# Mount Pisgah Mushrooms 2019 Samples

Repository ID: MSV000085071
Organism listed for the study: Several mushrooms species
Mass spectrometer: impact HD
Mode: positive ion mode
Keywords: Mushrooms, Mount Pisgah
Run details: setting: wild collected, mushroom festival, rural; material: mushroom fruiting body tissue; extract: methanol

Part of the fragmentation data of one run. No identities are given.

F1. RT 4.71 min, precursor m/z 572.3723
Product m/z: 197.1144; 211.1313; 225.1471; 226.1552; 227.1594; 235.1325; 249.1490; 250.1569; 251.1624; 252.1684; 269.2126; 296.2377; 297.2408; 305.2151; 313.2629; 333.2476; 334.2512; 361.2805; 362.2837; 376.3042; 377.3076; 378.3115
I(rel): 2.2; 2.6; 2.2; 19.1; 4.7; 4.8; 2.5; 39.0; 16.9; 3.0; 3.5; 9.1; 2.7; 2.6; 9.5; 7.8; 2.2; 17.5; 5.6; 100.0; 33.3; 4.3

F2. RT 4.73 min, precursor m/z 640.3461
Product m/z: 106.0380; 122.0345; 134.0360; 140.0468; 152.0482; 170.0605; 188.0725; 189.0761; 206.0843; 220.0202; 276.0503; 294.0616; 337.2639; 338.2675; 339.2706; 538.2908; 539.2957; 556.3013; 557.3050; 558.3079; 568.3005; 586.3122; 604.3229
I(rel): 2.6; 10.5; 3.5; 10.2; 12.8; 6.0; 36.0; 3.6; 7.8; 10.1; 3.6; 7.6; 100.0; 23.8; 2.9; 17.3; 6.2; 35.3; 11.8; 2.1; 2.7; 4.7; 4.9

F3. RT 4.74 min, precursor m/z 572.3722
Product m/z: 123.0917; 197.1129; 211.1304; 213.1447; 226.1554; 227.1595; 235.1326; 250.1570; 251.1624; 252.1677; 269.2125; 296.2381; 297.2428; 305.2173; 313.2646; 333.2477; 334.2518; 337.2638; 361.2804; 362.2835; 375.2979; 376.3042; 377.3080; 378.3103; 473.1924; 569.3408
I(rel): 2.8; 2.2; 3.4; 2.5; 20.5; 3.9; 2.7; 35.6; 14.9; 3.1; 3.3; 10.9; 2.5; 4.1; 2.1; 8.0; 2.2; 4.0; 16.3; 6.0; 2.0; 100.0; 32.9; 4.6; 2.7; 4.4

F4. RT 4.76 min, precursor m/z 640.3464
Product m/z: 122.0346; 140.0471; 152.0487; 170.0609; 188.0727; 189.0757; 206.0845; 220.0201; 276.0498; 294.0616; 333.1924; 337.2642; 338.2682; 339.2709; 538.2922; 539.2958; 556.3015; 557.3051; 586.3156; 604.3201
I(rel): 10.5; 12.5; 6.6; 5.3; 29.3; 3.0; 6.8; 10.8; 3.1; 8.4; 2.6; 100.0; 25.5; 2.9; 17.2; 4.8; 33.2; 11.1; 4.7; 3.1

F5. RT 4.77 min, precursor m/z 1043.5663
Product m/z: 88.0105; 106.0225; 154.9882; 173.0007; 184.0543; 245.2111; 260.0384; 263.2243; 264.2271; 337.2647; 338.2666; 339.2714; 350.2588; 417.2348; 418.2419; 437.3404; 438.3496; 478.2905; 479.2193; 479.2917; 500.2714; 504.2705; 505.2684; 520.3377; 522.2796; 523.2838; 524.2861; 544.2670; 566.2396; 571.3569
I(rel): 3.1; 9.8; 6.3; 4.8; 2.3; 2.6; 5.5; 11.1; 2.5; 100.0; 22.5; 2.4; 5.8; 7.3; 2.2; 7.4; 3.6; 7.7; 3.5; 3.1; 3.7; 14.8; 3.7; 2.7; 31.1; 8.7; 2.2; 3.0; 6.0; 4.4

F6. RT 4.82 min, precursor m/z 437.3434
Product m/z: 70.0341; 81.0398; 93.0404; 95.0562; 105.0426; 109.0736; 112.0603; 114.0758; 115.0603; 116.0446; 117.0474; 123.0928; 130.0695; 133.0768; 157.0845; 158.0704; 159.0733; 161.1123; 175.0986; 237.1480; 255.1236; 263.2223; 332.2862; 334.3002; 337.2605; 377.3109; 378.2941; 379.2972; 395.2535; 417.2555; 418.2560; 419.3297; 420.3151; 421.3214; 435.2635; 437.3441
I(rel): 4.3; 3.6; 1.9; 3.0; 2.4; 3.5; 10.1; 3.2; 6.4; 18.9; 1.8; 2.7; 4.7; 3.5; 2.1; 39.3; 4.3; 2.2; 32.8; 2.0; 2.0; 2.8; 2.5; 2.3; 2.4; 3.0; 19.8; 4.5; 4.4; 7.7; 2.4; 2.0; 14.3; 3.5; 3.8; 100.0

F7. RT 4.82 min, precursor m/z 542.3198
Product m/z: 81.0401; 95.0570; 109.0741; 123.0572; 123.0915; 133.0744; 144.0428; 146.9594; 147.0933; 147.9632; 148.0526; 161.1100; 164.9739; 182.0657; 184.0540; 195.0999; 204.0235; 216.9694; 228.0685; 258.0938; 263.2227; 337.2630; 338.2680; 339.2671; 359.2439; 365.2262; 366.2353; 473.1952; 483.2425; 484.2469; 539.2947; 539.3597; 540.2612; 540.3452; 540.4064; 542.3203
I(rel): 7.6; 11.6; 10.2; 5.7; 13.1; 8.1; 6.8; 100.0; 7.1; 6.6; 11.3; 7.4; 6.0; 6.5; 28.7; 8.0; 10.2; 7.0; 5.7; 7.6; 7.4; 77.6; 26.9; 5.8; 7.3; 7.1; 17.0; 13.5; 58.6; 14.3; 9.2; 7.5; 6.3; 10.9; 6.0; 21.2

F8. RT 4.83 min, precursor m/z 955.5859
Product m/z: 216.0463; 263.2232; 306.2683; 337.2643; 338.2678; 339.2712; 417.2346; 460.2781; 461.2810; 478.2891; 479.2926; 480.2950
I(rel): 4.6; 3.8; 5.6; 82.3; 18.8; 2.5; 4.3; 25.3; 6.2; 100.0; 26.3; 4.2

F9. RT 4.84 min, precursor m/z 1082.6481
Product m/z: 154.9883; 216.0461; 263.2231; 306.2683; 337.2645; 338.2680; 339.2710; 417.2338; 460.2779; 461.2815; 478.2889; 479.2922; 480.2954
I(rel): 2.1; 4.4; 3.9; 4.5; 80.0; 17.7; 2.6; 3.6; 27.0; 6.3; 100.0; 27.1; 4.8

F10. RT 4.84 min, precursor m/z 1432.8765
Product m/z: 337.2648; 338.2686; 460.2776; 461.2805; 478.2890; 479.2926; 480.2960; 520.3365
I(rel): 22.5; 5.2; 14.8; 3.3; 100.0; 23.9; 4.4; 5.8

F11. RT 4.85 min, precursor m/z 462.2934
Product m/z: 81.0401; 84.0171; 95.0569; 108.9776; 109.0756; 126.0067; 133.0770; 136.9761; 146.0139; 147.0966; 161.1102; 164.0272; 165.0106; 182.0382; 183.0419; 337.2646; 338.2662; 417.3531; 444.2815; 445.2867
I(rel): 3.0; 2.7; 4.4; 5.0; 3.4; 13.7; 2.1; 4.9; 2.5; 2.0; 2.4; 13.7; 11.4; 100.0; 5.2; 30.0; 7.5; 2.2; 6.7; 3.9

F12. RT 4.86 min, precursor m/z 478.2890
Product m/z: 81.0397; 95.0563; 105.0423; 107.0583; 109.0753; 121.0755; 123.0930; 133.0773; 135.0934; 137.1082; 140.0230; 149.1098; 153.0088; 154.9894; 161.1093; 163.1276; 175.1289; 196.0545; 216.0447; 263.2238; 306.2689; 307.2704; 337.2640; 338.2681; 339.2701; 458.2972
I(rel): 3.3; 4.7; 2.2; 3.6; 5.5; 3.6; 2.7; 2.5; 2.7; 2.2; 2.2; 2.8; 2.4; 4.0; 2.2; 2.2; 2.8; 15.5; 2.9; 4.5; 18.2; 3.3; 100.0; 23.3; 3.4; 5.5

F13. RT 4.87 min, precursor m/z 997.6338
Product m/z: 104.0796; 184.0542; 502.3268; 520.3372; 521.3404; 522.3438; 542.3206
I(rel): 10.4; 19.6; 4.6; 100.0; 27.6; 5.9; 3.1

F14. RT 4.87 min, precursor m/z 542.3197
Product m/z: 86.0667; 104.0797; 105.0833; 146.9590; 184.0540; 337.2646; 338.2689; 439.2166; 483.2445; 484.2480; 485.2509; 542.3195
I(rel): 4.7; 35.3; 2.9; 22.1; 2.1; 12.9; 3.1; 3.4; 100.0; 29.9; 5.0; 14.6

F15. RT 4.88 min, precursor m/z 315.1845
Product m/z: 117.0443; 129.0450; 131.0610; 143.0618; 145.0417; 147.0578; 157.0432; 171.0601; 173.0759; 187.0926; 188.0961; 199.0938; 209.1152; 213.1101; 214.1141; 227.1269; 251.1657; 269.1767; 315.1845
I(rel): 2.9; 2.7; 5.6; 2.1; 7.2; 8.3; 6.1; 13.1; 4.1; 100.0; 10.8; 14.5; 5.5; 14.9; 2.2; 8.1; 2.1; 4.6; 13.5

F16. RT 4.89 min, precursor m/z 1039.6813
Product m/z: 104.0806; 118.0621; 184.0540; 261.2071; 263.2226; 280.1397; 281.1225; 313.2684; 315.1863; 335.2522; 337.2647; 389.2654; 407.2741; 409.2446; 415.2113; 437.2738; 437.3453; 500.7977; 502.3247; 503.3326; 520.3395; 521.3438; 522.3404; 542.3221; 581.8172; 582.3215; 582.8135; 583.3245; 624.3225; 627.3395; 628.3363; 722.4277; 723.4138; 725.3882; 725.4279; 1039.6708
I(rel): 12.0; 12.8; 29.4; 10.6; 4.2; 2.9; 3.2; 4.8; 2.8; 2.8; 8.1; 4.9; 5.1; 4.5; 3.2; 3.2; 4.8; 2.6; 7.0; 3.0; 100.0; 25.6; 5.7; 5.2; 40.9; 19.3; 6.9; 5.1; 4.6; 3.8; 4.1; 2.9; 3.6; 2.7; 3.2; 8.3

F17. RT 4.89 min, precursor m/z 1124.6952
Product m/z: 104.0793; 184.0542; 337.2636; 502.3260; 520.3378; 521.3402; 522.3432
I(rel): 8.3; 16.6; 3.0; 4.9; 100.0; 28.2; 5.7

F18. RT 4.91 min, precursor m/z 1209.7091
Product m/z: 127.0141; 245.2112; 261.2079; 263.2232; 275.2239; 279.2189; 287.2249; 291.2201; 293.2355; 303.2208; 305.2364; 317.2364; 321.2326; 329.2370; 333.2330; 343.2536; 347.2495; 353.2392; 354.2414; 361.2643; 371.2498; 372.2536; 389.2613; 390.2643; 391.2693; 407.2728; 408.2759; 409.2796; 425.2840; 426.2877; 515.2979; 533.3090; 551.3189; 552.3239; 569.3289; 813.5536
I(rel): 3.4; 5.0; 6.3; 12.6; 3.4; 6.0; 2.7; 5.6; 8.4; 7.4; 10.5; 7.1; 8.6; 6.1; 2.6; 7.8; 6.6; 12.5; 2.7; 4.7; 45.3; 12.2; 75.0; 20.4; 3.5; 100.0; 26.4; 3.8; 49.4; 11.3; 4.3; 5.2; 8.5; 3.2; 3.4; 3.0

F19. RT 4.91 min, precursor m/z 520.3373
Product m/z: 86.0670; 104.0797; 124.9749; 184.0540; 185.0568; 258.0969; 337.2651; 431.2709; 502.3265; 520.3371
I(rel): 5.1; 21.9; 5.8; 100.0; 6.2; 2.9; 3.8; 5.8; 4.8; 15.6

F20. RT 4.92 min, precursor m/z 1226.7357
Product m/z: 261.2073; 263.2227; 279.2177; 291.2180; 293.2349; 295.1438; 303.2202; 305.2365; 317.2359; 321.2319; 329.2375; 335.2486; 337.2630; 343.2525; 347.2480; 353.2389; 354.2430; 371.2505; 372.2532; 389.2612; 390.2646; 391.2686; 407.2732; 408.2763; 409.2787; 425.2838; 426.2874; 427.2906; 620.3578; 621.2986; 622.3796; 623.3806; 624.3312; 627.3355; 628.3392; 629.3456
I(rel): 4.8; 10.9; 5.3; 4.4; 7.4; 3.2; 4.5; 7.6; 3.1; 5.9; 4.3; 2.4; 2.3; 5.1; 4.1; 6.6; 2.3; 34.7; 9.0; 65.0; 15.9; 3.6; 100.0; 23.7; 3.1; 64.1; 16.6; 3.2; 5.7; 3.2; 15.9; 4.8; 2.5; 93.4; 22.2; 3.4

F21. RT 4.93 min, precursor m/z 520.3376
Product m/z: 86.0670; 104.0797; 124.9748; 184.0539; 185.0575; 258.0950; 337.2634; 415.2762; 431.2715; 432.2756; 502.3250; 517.3865; 518.3422; 520.3375
I(rel): 4.7; 22.8; 7.2; 100.0; 6.7; 2.2; 6.3; 2.4; 13.9; 3.3; 3.4; 2.6; 2.7; 13.6

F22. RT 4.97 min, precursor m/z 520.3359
Product m/z: 81.0397; 86.0670; 95.0563; 98.9560; 104.0798; 109.0741; 124.0146; 124.9753; 125.0180; 135.0931; 154.9879; 173.0009; 184.0538; 185.0568; 258.0970; 337.2633; 338.2693; 339.2798; 340.2838; 352.2734; 502.3265; 520.3367
I(rel): 2.2; 3.4; 2.6; 2.0; 19.8; 3.1; 18.9; 6.4; 2.1; 2.4; 3.0; 2.6; 100.0; 6.5; 3.1; 11.4; 2.4; 17.1; 2.5; 2.4; 4.2; 14.2

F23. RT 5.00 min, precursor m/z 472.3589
Product m/z: 144.0785; 236.1336; 237.1369; 311.2456; 337.1946; 454.3471; 455.1812; 455.3506; 472.3589
I(rel): 5.7; 100.0; 11.9; 2.5; 3.7; 16.7; 3.6; 5.0; 77.5

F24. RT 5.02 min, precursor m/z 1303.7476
Product m/z: 98.9564; 151.1254; 154.9883; 165.1429; 173.0005; 245.2114; 246.2149; 263.2232; 264.2267; 337.2641; 338.2677; 339.2695; 417.2336; 418.2370; 419.2403; 435.2447
I(rel): 2.3; 2.2; 40.8; 2.8; 12.9; 20.5; 3.5; 75.9; 14.1; 100.0; 21.8; 2.8; 72.7; 15.3; 2.3; 5.3

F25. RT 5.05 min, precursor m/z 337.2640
Product m/z: 67.0223; 79.0242; 81.0398; 83.0564; 91.0245; 93.0415; 95.0570; 96.0582; 105.0407; 107.0582; 109.0743; 110.0789; 111.0539; 119.0590; 121.0763; 123.0551; 123.0906; 133.0771; 135.0933; 137.1095; 147.0937; 149.1096; 151.0884; 153.1059; 161.1105; 163.1279; 175.1263; 179.1226; 191.1620; 221.1722; 245.2129; 263.2241; 317.1664; 318.1685; 335.1791; 337.2636
I(rel): 16.8; 19.6; 53.0; 6.1; 18.5; 34.3; 100.0; 6.4; 14.3; 26.7; 59.7; 5.9; 8.3; 19.1; 16.1; 13.4; 20.9; 24.3; 19.3; 8.2; 15.5; 17.3; 6.5; 10.1; 16.1; 8.9; 18.9; 6.2; 8.7; 7.1; 8.0; 16.1; 23.2; 8.1; 37.0; 98.8

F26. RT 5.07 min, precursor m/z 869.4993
Product m/z: 95.0568; 98.9562; 109.0744; 123.0910; 137.1084; 149.1096; 151.1260; 154.9883; 163.1266; 165.1423; 173.0004; 245.2116; 246.2144; 263.2231; 264.2264; 337.2637; 338.2674; 339.2705; 417.2333; 418.2380
I(rel): 2.8; 5.6; 3.1; 2.6; 2.7; 2.6; 3.0; 45.5; 2.5; 2.5; 12.1; 19.5; 4.3; 56.0; 11.7; 100.0; 24.2; 2.8; 13.5; 4.0

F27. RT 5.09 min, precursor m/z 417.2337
Product m/z: 67.0223; 79.0260; 81.0398; 91.0244; 93.0412; 95.0574; 97.0740; 98.9565; 105.0439; 107.0579; 109.0744; 119.0587; 121.0750; 123.0916; 133.0772; 135.0915; 137.0700; 137.1074; 147.0945; 149.1107; 151.1268; 154.9885; 157.0771; 161.1134; 163.1281; 175.1281; 177.1438; 245.2132; 246.2166; 263.2217; 264.2258; 274.0811; 377.1803; 378.1952; 415.2557; 415.3067
I(rel): 3.4; 3.4; 16.3; 5.3; 9.3; 25.4; 2.2; 43.5; 2.9; 6.9; 12.1; 4.2; 7.3; 3.9; 10.3; 9.5; 4.6; 3.4; 6.6; 5.6; 2.2; 100.0; 2.3; 4.0; 4.3; 7.0; 2.2; 11.3; 2.8; 15.6; 6.3; 2.3; 3.0; 2.5; 5.5; 2.7

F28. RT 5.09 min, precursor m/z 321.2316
Product m/z: 95.0572; 107.0583; 109.0378; 109.0745; 119.0601; 121.0761; 123.0553; 124.0587; 135.0565; 137.0723; 149.0738; 179.1231; 180.1268; 193.1397; 247.1543; 265.1660; 266.1698; 303.2208; 321.2316
I(rel): 3.9; 2.7; 8.8; 2.3; 2.4; 2.5; 48.0; 3.6; 7.0; 3.7; 2.4; 100.0; 10.4; 3.1; 2.1; 33.8; 4.7; 4.7; 34.9

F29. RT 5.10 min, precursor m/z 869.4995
Product m/z: 98.9557; 109.0757; 121.0759; 133.0773; 135.0927; 137.1079; 149.1086; 151.1253; 154.9885; 165.1425; 173.0010; 175.1283; 245.2116; 246.2164; 263.2234; 264.2273; 337.2640; 338.2678; 339.2681; 417.2336; 417.2986; 418.2378; 433.2856; 498.3762; 520.3572; 536.3236
I(rel): 6.2; 2.1; 2.5; 2.9; 2.8; 2.4; 2.5; 3.3; 44.0; 3.3; 10.3; 2.4; 21.2; 4.2; 62.6; 10.0; 100.0; 25.3; 5.1; 13.8; 2.0; 4.7; 3.4; 5.8; 12.4; 5.3

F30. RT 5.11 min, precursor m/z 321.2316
Product m/z: 95.0575; 107.0583; 109.0381; 121.0756; 123.0552; 124.0590; 135.0566; 137.0722; 179.1232; 180.1267; 193.1391; 265.1659; 266.1688; 303.2190; 321.2315
I(rel): 3.8; 2.3; 8.9; 2.3; 39.8; 3.0; 6.6; 2.9; 100.0; 10.0; 3.0; 25.6; 3.2; 3.6; 27.7
